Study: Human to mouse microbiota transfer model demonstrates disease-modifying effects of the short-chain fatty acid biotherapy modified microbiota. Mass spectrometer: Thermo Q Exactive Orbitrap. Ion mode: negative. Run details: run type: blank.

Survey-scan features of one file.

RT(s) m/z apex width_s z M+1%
415 371.872 3.1e4 38 - -
417 225.124 3.3e4 83 - -
419 646.777 3.4e4 24 - -
420 100.988 4.3e4 12 - -
420 207.953 3.1e4 172 - -
425 127.076 3.3e4 31 - -
426 589.910 3.2e4 53 - -
427 406.869 3.0e4 5 - -
429 435.846 3.1e4 103 - -
431 556.793 3.2e4 31 - -
431 334.879 2.8e4 36 - -
433 253.081 3.0e4 10 - -
435 136.052 3.2e4 11 - -
436 107.036 7.3e4 6 - -
436 170.101 4.4e4 43 - -
436 138.067 3.1e4 31 - -
436 100.997 3.0e4 11 - -
436 110.036 2.9e4 24 - -
438 395.854 3.2e4 249 - -
439 490.305 5.5e4 280 - -
439 366.844 3.1e4 48 - -
441 298.189 1.1e5 67 - -
442 253.119 3.2e4 226 - -
447 361.869 3.8e4 52 - -
447 505.990 3.5e4 9 - -
450 432.815 3.8e4 96 - -
451 421.850 3.1e4 8 - -
455 597.386 5.9e4 89 1 51
455 424.854 2.9e4 12 - -
456 435.845 3.3e4 19 - -
457 450.815 2.9e4 75 - -
459 233.103 2.9e4 123 - -
460 556.797 3.7e4 5 - -
462 478.836 3.9e4 8 - -
463 212.835 1.0e5 223 - -
463 221.800 5.7e4 166 - -
463 100.992 3.7e4 10 - -
463 908.705 3.2e4 8 - -
464 100.973 3.0e4 43 - -
467 139.007 6.1e4 286 - -
468 145.051 7.3e4 28 - -
468 132.057 7.3e4 4 - -
468 138.067 4.1e4 7 - -
468 111.056 3.7e4 7 - -
468 120.057 3.6e4 21 - -
468 186.077 3.2e4 9 - -
470 134.047 3.0e4 72 - -
471 512.829 3.1e4 26 - -
472 167.035 2.9e4 10 - -
473 199.098 3.0e4 31 - -
473 699.477 2.9e4 15 - -
474 344.853 4.5e4 47 - -
474 478.834 2.9e4 13 - -
476 298.691 4.0e4 57 - -
476 363.860 3.0e4 16 - -
477 100.992 3.1e4 7 - -
479 205.832 4.4e4 169 - -
479 144.971 3.1e4 32 - -
480 516.789 4.6e4 28 - -
482 100.974 4.2e4 23 - -
482 520.815 3.7e4 11 - -
485 120.045 3.1e4 58 - -
485 85.029 2.9e4 50 - -
485 337.390 3.5e4 11 - -
485 699.477 2.9e4 7 - -
486 203.834 3.8e4 123 - -
488 534.814 3.5e4 29 - -
488 167.035 3.1e4 16 - -
491 288.898 3.0e4 5 - -
493 381.869 4.1e4 85 - -
493 176.817 3.0e4 10 - -
494 100.997 3.4e4 9 - -
496 190.943 3.1e4 137 - -
496 272.018 2.9e4 163 - -
498 406.862 3.1e4 10 - -
500 559.813 3.0e4 44 - -
501 162.056 3.2e4 20 - -
501 210.079 2.9e4 36 - -
502 144.970 3.4e4 19 - -
502 225.077 3.0e4 19 - -
503 587.799 3.0e4 20 - -
503 304.902 3.0e4 31 - -
503 96.985 2.9e4 270 - -
505 107.036 7.0e4 9 - -
505 132.057 3.5e4 26 - -
505 124.051 2.9e4 17 - -
505 185.082 3.0e4 61 - -
506 395.854 3.1e4 8 - -
507 216.830 5.4e4 212 - -
507 393.200 4.4e4 92 - -
509 410.824 4.9e4 161 - -
510 107.934 7.0e4 270 - -
510 662.762 3.5e4 47 - -
510 159.102 3.3e4 71 - -
511 100.974 4.3e4 27 - -
511 100.992 3.4e4 21 - -
511 154.948 2.9e4 54 - -
512 132.057 3.5e4 9 - -
513 100.988 5.8e4 7 - -
513 406.860 3.7e4 12 - -
